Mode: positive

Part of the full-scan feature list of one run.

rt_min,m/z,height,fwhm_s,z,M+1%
8.68,140.994,1.7e1,9,-,-
8.68,111.518,2.4e1,12,-,-
8.69,154.993,4.6e1,8,-,-
8.70,112.956,1.7e1,7,-,-
8.71,157.999,1.7e1,5,-,-
8.71,258.888,1.5e1,5,-,-
8.75,100.011,1.2e1,13,-,-
8.76,186.955,5.2e1,11,-,-
8.76,112.960,1.8e1,10,-,-
8.76,171.996,1.6e1,4,-,-
8.78,100.509,2.7e1,5,-,-
8.81,111.980,3.2e1,15,-,-
8.81,159.967,1.9e1,17,-,-
8.82,182.978,4.1e1,9,-,-
8.82,115.965,3.2e1,16,-,-
8.82,275.196,1.3e1,4,-,-
8.84,153.987,1.0e1,5,-,-
8.84,112.518,1.3e1,9,-,-
8.85,186.952,5.7e1,4,-,-
8.85,126.965,1.1e1,5,-,-
8.86,169.978,2.2e1,10,-,-
8.87,113.014,1.7e1,6,-,-
8.87,114.970,1.5e1,10,-,-
8.88,143.957,2.1e1,7,-,-
8.88,159.962,1.6e1,3,-,-
8.89,258.887,2.0e1,4,-,-
8.91,139.989,2.7e1,4,-,-
8.92,101.505,9.1e0,3,-,-
8.93,241.885,3.3e1,18,-,-
8.93,165.980,1.4e1,6,-,-
8.95,185.986,1.6e1,8,-,-
8.95,275.196,1.8e1,6,-,-
8.96,186.955,5.0e1,9,1,18
8.96,126.957,1.0e1,2,-,-
8.98,159.966,1.4e1,4,-,-
8.99,169.973,2.3e1,7,-,-
8.99,143.957,2.1e1,3,-,-
8.99,112.519,1.2e1,5,-,-
9.01,100.507,3.1e1,41,-,-
9.01,113.015,1.2e1,11,-,-
9.01,115.968,3.1e1,4,-,-
9.01,433.230,2.1e1,5,-,-
9.01,258.889,1.8e1,5,1,28
9.02,139.989,2.9e1,5,-,-
9.02,143.960,2.5e1,3,-,-
9.02,102.092,2.2e1,22,-,-
9.03,102.088,2.2e1,5,-,-
9.04,369.173,1.5e1,4,-,-
9.05,267.124,3.9e1,5,-,-
9.05,159.959,1.2e1,6,-,-
9.06,127.039,9.1e0,2,-,-
9.06,145.935,1.9e1,7,-,-
9.06,366.035,1.2e1,7,-,-
9.07,154.992,4.5e1,14,-,-
9.07,139.984,3.4e1,18,-,-
9.07,143.956,2.3e1,11,-,-
9.08,149.947,9.1e0,3,-,-
9.10,201.005,3.0e1,13,-,-
9.10,419.222,2.7e1,8,-,-
9.11,486.098,3.6e1,2,-,-
9.12,115.965,2.7e1,5,-,-
9.12,303.880,1.1e1,6,-,-
9.12,221.044,1.3e1,8,-,-
9.14,182.980,3.3e1,8,-,-
9.14,790.384,1.4e1,5,-,-
9.14,147.065,1.3e1,7,-,-
9.15,186.957,4.7e1,7,-,-
9.15,241.885,2.9e1,3,-,-
9.16,489.105,2.5e1,8,-,-
9.17,111.982,3.4e1,10,-,-
9.17,171.987,1.3e1,5,-,-
9.18,433.241,3.4e1,7,-,-
9.18,100.509,2.7e1,4,-,-
9.19,486.088,3.7e1,6,-,-
9.19,366.040,1.8e1,3,-,-
9.21,258.887,1.5e1,4,-,-
9.21,185.982,1.3e1,4,-,-
9.22,182.983,4.3e1,5,-,-
9.23,158.003,1.2e1,6,-,-
9.24,112.517,1.6e1,12,-,-
9.25,117.957,1.9e1,4,-,-
9.26,165.982,1.2e1,7,-,-
9.27,243.888,1.5e1,7,-,-
9.28,201.004,2.5e1,6,-,-
9.28,114.969,1.4e1,6,-,-
9.29,185.980,1.8e1,4,-,-
9.30,101.065,1.2e1,4,-,-
9.32,243.879,1.4e1,4,-,-
9.33,111.518,2.4e1,39,-,-
9.33,169.974,2.2e1,4,-,-
9.33,142.961,1.9e1,6,-,-
9.33,138.977,1.1e1,3,-,-
9.35,115.965,3.6e1,35,-,-
9.37,143.963,2.2e1,11,-,-
9.39,143.959,2.6e1,6,-,-
9.39,112.962,1.8e1,8,-,-
9.40,169.976,1.8e1,3,-,-
9.40,199.985,1.4e1,3,-,-
9.40,145.932,1.1e1,4,-,-
9.41,142.965,1.6e1,2,-,-
9.41,100.014,1.1e1,5,-,-
9.42,117.959,1.5e1,5,-,-
9.42,112.519,1.5e1,11,-,-
9.42,165.984,1.4e1,7,-,-
9.43,154.995,4.3e1,6,-,-
9.43,139.985,3.9e1,5,-,-
9.43,126.958,1.6e1,2,-,-
9.44,149.946,1.0e1,4,-,-
9.50,100.010,9.1e0,7,-,-
9.50,139.990,3.6e1,3,-,-
9.50,113.014,1.7e1,19,-,-
9.53,158.001,1.1e1,4,-,-
9.54,112.959,2.5e1,4,-,-
9.54,140.996,1.3e1,3,-,-
9.55,241.879,3.2e1,6,-,-
9.56,201.005,3.2e1,13,-,-
9.58,139.986,4.2e1,10,-,-
9.60,243.884,1.5e1,5,-,-
9.61,184.983,3.0e1,8,-,-
9.62,185.982,1.6e1,6,-,-
9.62,223.983,9.1e0,4,-,-
9.63,171.998,1.0e1,5,-,-
9.65,100.010,1.4e1,5,-,-
9.66,127.967,1.0e1,7,-,-
9.67,201.010,2.4e1,8,-,-
9.67,112.517,1.7e1,4,-,-
9.67,154.995,3.7e1,13,-,-
9.67,112.956,1.5e1,5,-,-
9.67,117.965,1.2e1,4,-,-
9.68,111.520,2.3e1,5,-,-
9.68,153.978,1.4e1,5,-,-
9.68,158.003,1.2e1,4,-,-
9.70,145.959,1.1e1,3,-,-
9.71,241.882,4.2e1,15,-,-
9.73,111.518,2.1e1,5,-,-
9.74,184.984,2.9e1,3,-,-
9.74,201.004,2.7e1,5,-,-
9.77,115.965,3.5e1,18,-,-
9.78,111.980,2.5e1,4,-,-
9.78,112.517,2.2e1,4,-,-
9.78,145.945,1.7e1,4,-,-
9.80,171.994,1.6e1,4,-,-
9.80,165.983,1.4e1,9,-,-
9.81,158.003,1.1e1,6,-,-
9.81,114.971,1.0e1,4,-,-
9.83,110.017,4.5e1,106,-,-
9.83,159.967,2.1e1,11,-,-
9.83,102.092,1.9e1,4,-,-
9.84,153.983,1.6e1,3,-,-
9.85,201.011,2.4e1,4,-,-
9.86,112.963,2.0e1,13,-,-
9.86,147.971,1.0e1,3,-,-
9.89,213.879,9.1e0,3,-,-
9.89,182.982,3.4e1,3,-,-
9.89,169.979,2.7e1,9,-,-
9.89,171.989,1.3e1,5,-,-
9.91,140.995,1.9e1,3,-,-
9.93,223.982,1.0e1,3,-,-
9.94,154.994,3.9e1,4,-,-
9.94,111.982,2.6e1,9,-,-
9.94,243.887,1.3e1,7,-,-
9.96,415.213,2.5e1,4,-,-
9.97,100.508,3.6e1,43,-,-
9.97,113.016,1.5e1,12,-,-
9.98,241.883,4.0e1,10,-,-
9.98,143.960,3.0e1,23,-,-
9.99,183.084,1.4e1,3,-,-
10.00,102.089,2.0e1,11,-,-
10.00,140.997,1.7e1,6,-,-
10.00,125.969,9.1e0,5,-,-
10.00,100.008,1.4e1,8,-,-
10.01,114.969,1.1e1,4,-,-
10.03,184.983,2.7e1,16,-,-
10.06,186.960,4.9e1,4,-,-
10.06,169.975,2.1e1,12,-,-
10.06,346.294,1.0e1,4,-,-
10.08,243.887,1.3e1,3,-,-
10.09,415.210,2.7e1,6,-,-
10.10,130.966,5.6e1,38,-,-
10.10,171.994,1.3e1,8,-,-
10.11,182.978,4.6e1,14,-,-
10.11,102.088,1.7e1,6,-,-
10.11,114.965,1.0e1,8,-,-
10.12,115.968,2.7e1,3,-,-
10.14,111.521,3.2e1,12,-,-
10.15,140.963,1.3e1,3,-,-
10.16,186.955,5.1e1,5,-,-
10.16,699.359,2.0e1,7,-,-
10.16,446.259,1.2e1,7,-,-
10.16,144.978,9.4e0,3,-,-
10.16,115.964,3.3e1,12,-,-
10.16,659.357,2.7e1,3,-,-
10.17,154.990,4.2e1,12,-,-
10.17,366.141,1.7e1,3,-,-
10.17,112.953,1.2e1,5,-,-
10.17,677.368,1.1e1,5,-,-
10.18,700.348,1.2e1,4,-,-
10.19,139.988,4.5e1,5,-,-
10.19,241.885,3.9e1,5,-,-
10.20,143.960,2.5e1,5,-,-
10.20,135.117,1.5e1,11,-,-
10.21,730.285,3.8e1,12,-,-
10.21,367.649,1.3e1,2,-,-
10.21,699.344,1.9e1,7,-,-
10.21,113.011,1.5e1,3,-,-
10.22,159.972,1.5e1,3,-,-
10.22,460.252,1.1e1,3,-,-
10.23,346.291,3.1e1,12,-,-
10.23,731.284,2.6e1,6,1,23
10.23,156.992,1.4e1,2,-,-
10.24,111.979,2.3e1,3,-,-
10.24,112.517,1.8e1,6,-,-
10.25,258.884,1.8e1,6,-,-
10.25,102.093,1.6e1,12,-,-
10.25,144.981,9.5e0,4,-,-
10.26,186.959,5.1e1,13,-,-
10.26,158.005,1.3e1,7,-,-
10.27,360.311,1.1e1,5,-,-
10.27,241.885,3.5e1,13,-,-
10.27,699.344,1.9e1,7,-,-
10.28,241.880,3.7e1,12,-,-
10.28,159.967,1.7e1,5,-,-
10.28,498.316,1.5e1,4,-,-
10.28,117.959,1.3e1,13,-,-
10.29,497.301,3.0e1,6,-,-
10.29,143.956,2.5e1,6,-,-
10.31,476.279,3.8e1,8,1,27
10.31,113.013,1.1e1,4,-,-
10.32,519.327,4.8e1,3,-,-
10.32,165.985,1.7e1,6,-,-
10.32,366.148,2.6e1,6,-,-
10.32,111.983,2.0e1,5,-,-
10.32,112.960,1.9e1,5,-,-
10.32,102.089,1.5e1,13,-,-
10.34,335.254,2.5e1,10,-,-
10.36,390.316,2.5e1,8,-,-
10.36,101.505,9.1e0,4,-,-
10.37,128.951,5.2e1,18,-,-
10.37,182.981,3.5e1,6,-,-
10.38,519.323,5.2e1,3,-,-
10.38,130.964,4.4e1,6,-,-
10.38,201.008,2.7e1,9,-,-
10.38,258.882,2.2e1,5,-,-
10.38,381.265,1.7e1,5,-,-
10.38,140.996,1.7e1,13,-,-
10.38,100.010,1.6e1,14,-,-
10.40,124.957,1.4e1,4,-,-
10.41,520.267,2.6e1,5,-,-
10.41,695.404,2.3e1,6,-,-
10.42,659.362,4.0e1,5,1,40
10.42,700.354,1.9e1,6,-,-
10.43,100.508,3.9e1,39,-,-
10.43,368.149,3.4e1,4,-,-
10.43,366.143,3.3e1,5,-,-
10.43,515.312,1.9e1,6,-,-
10.43,114.969,1.2e1,19,-,-
10.44,694.405,5.5e1,4,-,-
10.44,182.979,4.6e1,7,-,-
10.44,111.519,4.2e1,22,-,-
10.44,497.309,4.1e1,11,-,-
10.44,286.117,1.2e1,5,-,-
10.45,367.147,5.3e1,4,-,-
10.45,366.149,2.4e1,6,-,-
10.45,159.966,1.5e1,8,-,-
10.46,699.349,4.7e1,9,-,-
10.46,354.273,4.4e1,9,-,-
10.47,731.288,5.2e1,7,-,-
10.47,139.983,4.2e1,5,-,-
10.47,368.140,3.3e1,7,-,-
10.48,112.518,1.7e1,4,-,-
10.49,660.360,1.4e1,4,-,-
10.49,144.988,1.1e1,5,-,-
10.51,153.980,1.1e1,8,-,-
10.52,102.092,1.9e1,10,-,-
10.52,165.978,1.0e1,4,-,-
10.54,142.963,1.4e1,3,-,-
10.55,241.883,3.3e1,3,-,-
10.56,143.961,2.9e1,9,-,-
10.56,113.014,1.8e1,9,-,-
10.57,139.959,1.3e1,6,-,-
10.58,139.987,4.5e1,10,-,-
10.58,184.987,3.0e1,6,-,-
10.58,354.267,2.7e1,10,-,-
10.58,368.145,1.3e1,13,-,-
10.60,112.517,2.0e1,8,-,-
10.60,492.266,1.6e1,4,-,-
10.61,201.006,2.0e1,10,-,-
10.62,731.287,2.8e1,2,-,-
10.62,367.138,2.6e1,4,-,-
10.62,111.978,1.7e1,3,-,-
10.64,130.965,4.5e1,17,-,-
10.64,286.119,1.1e1,6,-,-
10.65,184.983,3.3e1,6,-,-
10.65,492.268,2.2e1,3,-,-
10.65,695.397,1.7e1,8,-,-
10.65,112.966,1.6e1,6,-,-
10.65,128.952,4.4e1,47,-,-
10.65,159.965,1.5e1,4,-,-
10.66,101.070,1.1e1,9,-,-
10.67,115.965,3.7e1,24,-,-
10.67,110.520,9.3e0,6,-,-
10.68,732.285,1.2e1,8,-,-
10.69,154.999,3.9e1,3,-,-
10.70,699.354,3.6e1,15,1,43
10.70,261.222,2.1e1,5,-,-
10.70,492.258,1.2e1,6,-,-
10.71,142.958,9.6e0,6,-,-
10.71,144.978,9.4e0,4,-,-
10.71,117.960,1.6e1,6,-,-
10.71,145.934,1.5e1,9,-,-
10.72,730.278,5.7e1,8,1,46
10.72,223.991,1.1e1,2,-,-
10.73,367.142,2.6e1,6,-,-
10.73,171.988,1.0e1,5,-,-
10.73,245.880,9.1e0,4,-,-
10.74,186.959,5.4e1,2,-,-
10.74,154.993,3.7e1,13,-,-
10.74,102.087,1.6e1,6,-,-
10.75,354.276,2.2e1,4,-,-
10.75,258.887,1.5e1,4,-,-
10.77,182.975,3.9e1,6,-,-
10.79,111.983,2.4e1,12,-,-
10.80,158.001,1.6e1,10,-,-
10.81,156.965,9.1e0,4,-,-
10.82,182.979,4.1e1,6,-,-
10.82,130.965,3.5e1,6,-,-
10.82,169.977,1.6e1,9,-,-
10.82,101.507,1.4e1,5,-,-
10.82,577.272,1.1e1,4,-,-
10.85,145.955,1.1e1,5,-,-
10.86,157.998,1.0e1,3,-,-
10.87,124.961,1.0e1,5,-,-
10.87,163.987,1.2e1,5,-,-
10.88,139.985,4.9e1,8,-,-
10.88,282.904,1.1e1,10,-,-
10.89,128.948,3.6e1,4,-,-
10.90,115.964,3.1e1,18,-,-
10.90,140.991,2.2e1,2,-,-
10.92,171.994,1.4e1,5,-,-
10.92,147.964,1.3e1,3,-,-
10.93,117.956,1.4e1,6,-,-
10.94,241.883,4.4e1,26,-,-
10.94,113.013,1.9e1,13,-,-
10.95,182.983,3.7e1,14,-,-
10.95,115.968,3.1e1,6,-,-
10.95,101.069,1.2e1,5,-,-
10.97,186.959,5.0e1,18,-,-
10.97,138.977,1.0e1,5,-,-
10.98,143.961,3.6e1,4,-,-
10.98,558.150,1.0e1,4,-,-
10.99,487.247,2.3e1,5,-,-
10.99,155.990,9.1e0,5,-,-
11.00,125.969,1.1e1,5,-,-
11.01,112.516,2.2e1,25,-,-
11.01,159.968,1.7e1,12,-,-
11.01,140.959,1.6e1,4,-,-
11.01,110.517,9.8e0,7,-,-
11.02,113.016,2.7e1,5,-,-
11.02,156.991,1.3e1,4,-,-
11.04,130.967,4.5e1,33,-,-
11.04,479.287,2.1e1,3,-,-
11.04,139.986,5.0e1,5,-,-
11.05,128.949,4.7e1,6,-,-
11.05,143.958,3.6e1,14,-,-
11.06,171.994,1.4e1,3,-,-
11.07,142.963,1.2e1,4,-,-
11.08,154.996,3.3e1,6,-,-
11.08,278.218,2.6e1,7,-,-
11.08,487.236,2.2e1,4,-,-
11.08,165.982,1.1e1,5,-,-
11.09,184.980,3.8e1,8,-,-
11.09,144.981,9.1e0,5,-,-
11.09,153.983,9.1e0,3,-,-
11.09,559.161,1.3e1,4,-,-
11.11,243.881,2.3e1,11,-,-
11.13,100.010,1.7e1,20,-,-
11.14,139.989,4.9e1,9,-,-
11.14,632.168,1.2e1,3,-,-
11.16,242.883,1.0e1,5,-,-
11.16,245.883,9.1e0,8,-,-
11.17,112.960,2.3e1,6,-,-
11.17,165.987,1.9e1,22,-,-
11.17,354.271,1.0e1,5,-,-
11.17,580.290,1.0e1,6,-,-
11.18,102.093,1.5e1,14,-,-
11.19,130.969,3.4e1,4,-,-
11.19,527.227,1.0e1,4,-,-
11.20,334.241,3.6e1,9,-,-
11.20,353.268,3.0e1,4,-,-
11.20,182.977,3.8e1,9,-,-
11.20,140.994,2.1e1,16,-,-
11.21,469.240,1.2e1,8,-,-
11.21,561.275,9.1e0,9,-,-
11.22,184.981,2.9e1,3,-,-
11.23,497.325,1.2e1,3,-,-
11.23,144.979,1.1e1,7,-,-
11.23,101.072,9.8e0,7,-,-
11.24,243.883,2.0e1,9,-,-
11.24,559.174,1.8e1,12,-,-
11.25,115.965,3.1e1,8,-,-
